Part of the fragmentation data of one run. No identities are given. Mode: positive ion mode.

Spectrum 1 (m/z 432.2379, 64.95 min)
strong (>30%): 388.184
medium (5-30%): 370.173 387.180 415.083

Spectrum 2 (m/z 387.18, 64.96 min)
strong (>30%): 337.212 355.223 369.238
weak (<5%): 281.102

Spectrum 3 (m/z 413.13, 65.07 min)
strong (>30%): 395.066
medium (5-30%): 323.081 341.092 368.077 384.051 394.083
weak (<5%): 395.127

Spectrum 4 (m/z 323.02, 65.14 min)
strong (>30%): 304.024
medium (5-30%): 251.034 295.024 305.028 323.019

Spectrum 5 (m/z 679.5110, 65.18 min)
strong (>30%): 661.505 662.509
medium (5-30%): 209.166 326.282 336.230 435.336 436.320 452.363 453.346 562.400 643.495 679.515

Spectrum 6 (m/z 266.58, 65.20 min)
strong (>30%): 244.060 253.065
medium (5-30%): 245.058

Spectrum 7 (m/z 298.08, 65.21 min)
strong (>30%): 289.079
medium (5-30%): 93.057 108.044 288.071
weak (<5%): 175.003 283.079

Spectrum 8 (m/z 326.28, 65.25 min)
strong (>30%): 209.165 210.149 227.176 308.270
medium (5-30%): 100.112 182.154 199.217 294.206 309.253 317.049
weak (<5%): 182.190

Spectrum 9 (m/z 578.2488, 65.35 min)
strong (>30%): 209.058 233.095 257.140 269.072 293.116 301.062 367.154 417.146 459.157 515.183 533.164 533.193
medium (5-30%): 177.068 275.150 343.109 349.142 385.120 403.130

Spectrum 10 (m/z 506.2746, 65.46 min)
strong (>30%): 412.045 413.049 487.092 488.096
medium (5-30%): 306.076 384.050 385.054 413.114 443.207 459.777 475.955
weak (<5%): 398.067 414.051

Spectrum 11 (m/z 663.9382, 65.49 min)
strong (>30%): 453.362 454.366 564.401 645.496
medium (5-30%): 326.280 327.284 336.228 337.232 436.336 437.319 438.323 452.359 563.394 563.432 619.163 645.091 646.096 646.500

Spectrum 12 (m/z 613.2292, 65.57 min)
strong (>30%): 568.215
medium (5-30%): 201.102 505.103 567.212 595.162 595.406

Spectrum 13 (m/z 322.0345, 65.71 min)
strong (>30%): 304.024
medium (5-30%): 251.034 295.024 305.027 322.035

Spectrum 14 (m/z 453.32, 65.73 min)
strong (>30%): 435.333
medium (5-30%): 209.165 226.191 336.228

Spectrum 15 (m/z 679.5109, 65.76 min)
strong (>30%): 661.506 662.509 679.516
medium (5-30%): 209.166 326.283 336.231 435.336 436.320 452.363 453.346 562.400 643.496
weak (<5%): 569.479

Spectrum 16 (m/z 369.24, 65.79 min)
strong (>30%): 337.212 351.069
medium (5-30%): 210.149 350.066
weak (<5%): 242.175

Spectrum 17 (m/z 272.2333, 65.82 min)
strong (>30%): 93.057 108.044 179.047 190.940 255.232
medium (5-30%): 186.092 189.932 225.060 227.082 250.049 252.071 254.045 254.247 255.074 255.170 259.061 263.087 264.071

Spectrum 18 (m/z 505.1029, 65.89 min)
strong (>30%): 412.045 487.092
medium (5-30%): 384.050 411.098 486.106 505.100
weak (<5%): 395.066 411.061

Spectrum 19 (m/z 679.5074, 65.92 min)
strong (>30%): 661.503 662.506 679.513
medium (5-30%): 209.165 326.281 336.229 435.334 436.318 452.361 453.344 562.397 643.493
weak (<5%): 569.476

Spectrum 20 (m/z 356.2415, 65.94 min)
strong (>30%): 311.185 338.216
medium (5-30%): 108.044 175.003 263.045 263.866 267.999 284.071 293.212 311.221 322.035 324.022 328.061 338.093 339.075 340.259 347.267
weak (<5%): 347.739

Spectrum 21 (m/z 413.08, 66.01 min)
strong (>30%): 395.066 413.077
medium (5-30%): 323.081 341.092 366.087 368.077 384.050 394.083 395.125
weak (<5%): 304.024 385.054

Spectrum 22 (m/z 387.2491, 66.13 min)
strong (>30%): 337.212 355.223 369.238

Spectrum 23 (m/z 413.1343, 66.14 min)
strong (>30%): 395.066
medium (5-30%): 323.081 341.092 368.077 384.050 394.083 395.126
weak (<5%): 366.088

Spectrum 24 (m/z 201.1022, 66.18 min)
strong (>30%): 108.044
medium (5-30%): 160.063 184.076 186.029 187.028

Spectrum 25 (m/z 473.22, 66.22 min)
strong (>30%): 373.285 391.296 455.209
weak (<5%): 454.215

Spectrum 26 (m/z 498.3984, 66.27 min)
strong (>30%): 453.343
medium (5-30%): 480.127 481.104

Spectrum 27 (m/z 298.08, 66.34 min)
strong (>30%): 289.079
medium (5-30%): 108.044
weak (<5%): 288.071

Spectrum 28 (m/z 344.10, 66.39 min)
strong (>30%): 209.165 227.176 300.063 315.086 328.058
medium (5-30%): 108.044 211.024 264.879 265.887 271.060 297.076 301.066 316.090 325.071 325.296 326.280 329.061 335.092

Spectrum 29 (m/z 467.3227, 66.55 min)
strong (>30%): 449.312 449.349
medium (5-30%): 336.229 337.212 354.239 424.045 439.056 449.041 449.077 449.114 450.025
weak (<5%): 209.165 210.149 411.098 422.357 450.297

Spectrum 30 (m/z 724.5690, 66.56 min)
strong (>30%): 523.114 524.118 670.062 679.411 706.930
medium (5-30%): 431.192 505.108 506.106 517.228 603.264 621.276 645.015 671.067 706.036 707.032 707.082 707.310 720.002

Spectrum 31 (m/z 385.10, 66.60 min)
strong (>30%): 356.055 368.077
medium (5-30%): 175.003 304.024 313.097 350.066 357.058 357.087 366.062 367.092
weak (<5%): 210.079 367.336

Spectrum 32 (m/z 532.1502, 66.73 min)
strong (>30%): 439.093 514.140
medium (5-30%): 487.092 496.067 503.135
weak (<5%): 425.114

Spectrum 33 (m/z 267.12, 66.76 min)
strong (>30%): 249.112 253.065
medium (5-30%): 113.060 119.049 131.070 137.060 244.060 245.058 249.184

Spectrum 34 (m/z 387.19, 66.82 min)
strong (>30%): 331.130 369.238
medium (5-30%): 337.212 355.223

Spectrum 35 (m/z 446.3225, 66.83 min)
strong (>30%): 401.173 401.217
medium (5-30%): 281.102 329.160 383.148 411.060 428.040 428.087 429.072 429.271
weak (<5%): 383.086 417.971

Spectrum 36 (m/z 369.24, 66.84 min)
strong (>30%): 324.326 337.212 351.069
medium (5-30%): 210.149 242.175 350.066
weak (<5%): 228.159

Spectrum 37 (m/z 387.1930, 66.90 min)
strong (>30%): 331.130 332.134 369.238 370.242
medium (5-30%): 337.212 338.215 355.223 356.226

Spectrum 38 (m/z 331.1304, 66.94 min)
strong (>30%): 175.016 176.019 275.068 276.071
medium (5-30%): 181.026 202.050 220.039 227.047 228.050 231.078 232.039 232.082 248.035 303.076 304.080

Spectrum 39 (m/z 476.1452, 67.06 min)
strong (>30%): 297.133 368.077 431.087 431.207 441.072 458.132 458.348 459.081
medium (5-30%): 279.123 383.068 384.050 405.088 405.123 413.199 430.275 449.076 450.060 467.086

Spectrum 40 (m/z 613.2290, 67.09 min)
strong (>30%): 201.102 532.385 595.407
medium (5-30%): 227.201 337.212 368.077 369.239 371.227 505.104 533.388 534.117 563.382 567.448 568.111 568.175 568.215 581.390 595.165

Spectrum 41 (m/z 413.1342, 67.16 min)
strong (>30%): 395.066
medium (5-30%): 323.081 341.092 368.077 384.050 394.082 395.125
weak (<5%): 385.054

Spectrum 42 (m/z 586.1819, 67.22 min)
strong (>30%): 541.125
medium (5-30%): 540.419 558.093 568.116

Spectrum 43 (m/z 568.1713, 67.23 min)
strong (>30%): 343.307 351.069 368.077 369.080 435.333 453.344 506.106 524.117 551.164 551.464
medium (5-30%): 201.102 202.106 209.165 336.229 350.066 461.116 523.422 541.064

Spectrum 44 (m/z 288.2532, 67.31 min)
strong (>30%): 106.086 227.201
medium (5-30%): 88.076 270.243

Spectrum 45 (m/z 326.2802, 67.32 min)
strong (>30%): 209.165 210.149 227.175 308.270
medium (5-30%): 100.112 182.154 199.217 309.254
weak (<5%): 182.190 294.207

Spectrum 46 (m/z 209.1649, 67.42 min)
strong (>30%): 100.112 127.087 139.087
medium (5-30%): 83.085 96.081 110.060
weak (<5%): 135.080 192.138

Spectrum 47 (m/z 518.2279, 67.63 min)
strong (>30%): 233.095 439.118 473.099 473.222 473.298
medium (5-30%): 175.054 177.068 185.014 219.079 241.041 269.072 440.118 455.303 488.075 500.093 501.073 501.120
weak (<5%): 205.063

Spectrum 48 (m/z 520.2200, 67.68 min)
strong (>30%): 439.116 502.103 503.087
medium (5-30%): 177.068 179.065 233.094 235.091 271.068 313.078 440.119 460.414 463.079 475.138 477.108 485.075 501.116 502.424 503.126

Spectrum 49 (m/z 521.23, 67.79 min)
strong (>30%): 503.089
medium (5-30%): 233.095 235.092 439.118 440.122 477.110 485.078 502.105 503.124 503.397 504.094
weak (<5%): 177.068

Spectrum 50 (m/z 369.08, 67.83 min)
strong (>30%): 350.066 351.069
medium (5-30%): 324.326 337.212

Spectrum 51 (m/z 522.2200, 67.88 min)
strong (>30%): 235.091 503.087 503.395 504.092
medium (5-30%): 179.065 201.102 412.045 430.055 440.118 453.341 477.110 485.077 494.098 495.080 503.122 504.162 504.398 505.103

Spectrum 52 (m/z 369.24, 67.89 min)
strong (>30%): 337.212 351.069
medium (5-30%): 324.326 350.066
weak (<5%): 210.149

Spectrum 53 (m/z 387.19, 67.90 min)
strong (>30%): 337.212 355.223 369.238
medium (5-30%): 331.130
weak (<5%): 227.175

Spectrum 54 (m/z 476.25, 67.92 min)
strong (>30%): 345.155 384.051 431.192
medium (5-30%): 155.070 175.003 241.107 259.118 327.144 368.077 405.086 405.124 431.086 441.072 449.077 450.061 458.132 458.347 459.103

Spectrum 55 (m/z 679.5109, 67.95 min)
strong (>30%): 661.506 662.509
medium (5-30%): 209.166 326.282 336.230 435.336 436.320 452.363 453.346 562.400 643.495 679.516
weak (<5%): 569.479

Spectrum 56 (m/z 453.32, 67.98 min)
strong (>30%): 435.334
medium (5-30%): 209.165 226.192 336.229
weak (<5%): 210.149

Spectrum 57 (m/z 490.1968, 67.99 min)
strong (>30%): 233.094 472.081
medium (5-30%): 149.037 177.068 219.079 241.040 251.104 269.070 307.130 311.082 343.107 397.057 408.322 412.069 445.065 462.109 471.206 473.172

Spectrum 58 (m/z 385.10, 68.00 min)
strong (>30%): 324.326 356.055 368.077
medium (5-30%): 175.003 210.079 245.059 277.003 313.097 350.066 353.207 357.059 366.061 367.092
weak (<5%): 357.087

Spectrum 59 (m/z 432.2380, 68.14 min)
strong (>30%): 267.123 268.126 388.180 388.199
medium (5-30%): 320.919 322.916 370.172 387.179 387.195 415.082 418.127
weak (<5%): 209.164 336.228

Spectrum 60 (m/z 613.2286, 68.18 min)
strong (>30%): 201.102 532.385 533.388 595.163 595.407
medium (5-30%): 337.213 368.076 369.238 413.077 453.347 505.104 568.108 568.174 568.210 581.391 590.361 595.028 596.138

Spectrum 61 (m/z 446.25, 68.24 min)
strong (>30%): 428.301
medium (5-30%): 210.097 237.221 298.274 311.258 354.263 385.258 401.174 410.290
weak (<5%): 429.071

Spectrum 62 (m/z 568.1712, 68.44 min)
strong (>30%): 343.307 351.070 368.077 369.080 435.333 453.345 506.106 524.116 541.069 551.165 551.464
medium (5-30%): 201.102 209.166 229.109 336.230 350.066 523.421 550.435

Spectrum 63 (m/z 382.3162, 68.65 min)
strong (>30%): 103.075 350.066 364.081
medium (5-30%): 175.133 337.224 337.259
weak (<5%): 355.072

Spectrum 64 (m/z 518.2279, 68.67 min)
strong (>30%): 439.116 473.097 473.296
medium (5-30%): 177.068 178.850 219.079 233.094 241.040 269.072 311.081 453.346 473.219 500.090 501.068 501.117
weak (<5%): 372.838 447.261 455.088

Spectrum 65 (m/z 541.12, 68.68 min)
strong (>30%): 201.102 523.114
medium (5-30%): 495.389 496.122

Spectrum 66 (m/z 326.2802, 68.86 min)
strong (>30%): 209.165 210.149 227.176 308.270
medium (5-30%): 100.112 182.154 199.217
weak (<5%): 309.273

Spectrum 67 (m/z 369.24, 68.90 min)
strong (>30%): 337.212 351.069
medium (5-30%): 210.149 242.175 350.066
weak (<5%): 227.176 228.159 324.326

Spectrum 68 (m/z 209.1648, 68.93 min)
strong (>30%): 100.112 127.087 139.087
medium (5-30%): 110.060 192.138
weak (<5%): 96.081

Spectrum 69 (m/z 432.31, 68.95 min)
strong (>30%): 387.194
medium (5-30%): 267.123 387.090 387.173 414.080

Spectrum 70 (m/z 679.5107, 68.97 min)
strong (>30%): 661.505 662.509
medium (5-30%): 209.166 326.282 336.230 435.336 436.320 452.362 453.346 562.399 643.495 679.515

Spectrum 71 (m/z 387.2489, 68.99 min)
strong (>30%): 370.242
medium (5-30%): 338.216 355.223 356.226 369.238
weak (<5%): 337.212

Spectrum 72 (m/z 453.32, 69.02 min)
strong (>30%): 435.333
medium (5-30%): 209.165 226.192 336.228
weak (<5%): 210.149

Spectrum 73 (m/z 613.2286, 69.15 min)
strong (>30%): 505.106 568.175 595.409
medium (5-30%): 201.103 337.213 355.225 368.078 369.240 413.079 532.387 533.391 563.381 581.393 594.971 595.032 595.165 596.112
weak (<5%): 454.336

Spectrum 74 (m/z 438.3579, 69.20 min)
strong (>30%): 227.195 337.232 338.234 339.237 412.082 419.329
medium (5-30%): 209.165 210.149 210.168 211.152 226.192 228.198 376.082 395.127 410.076 411.062 411.098 420.332

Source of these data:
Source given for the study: environmental samples
MS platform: LTQ Orbitrap Velos Pro
Setting: East Elk stream
Time: day 0
Microcosm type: biotic
Health: hydraulic fracturing unimpacted
Treatment: DBNPA biocide
Material: stream water
Project: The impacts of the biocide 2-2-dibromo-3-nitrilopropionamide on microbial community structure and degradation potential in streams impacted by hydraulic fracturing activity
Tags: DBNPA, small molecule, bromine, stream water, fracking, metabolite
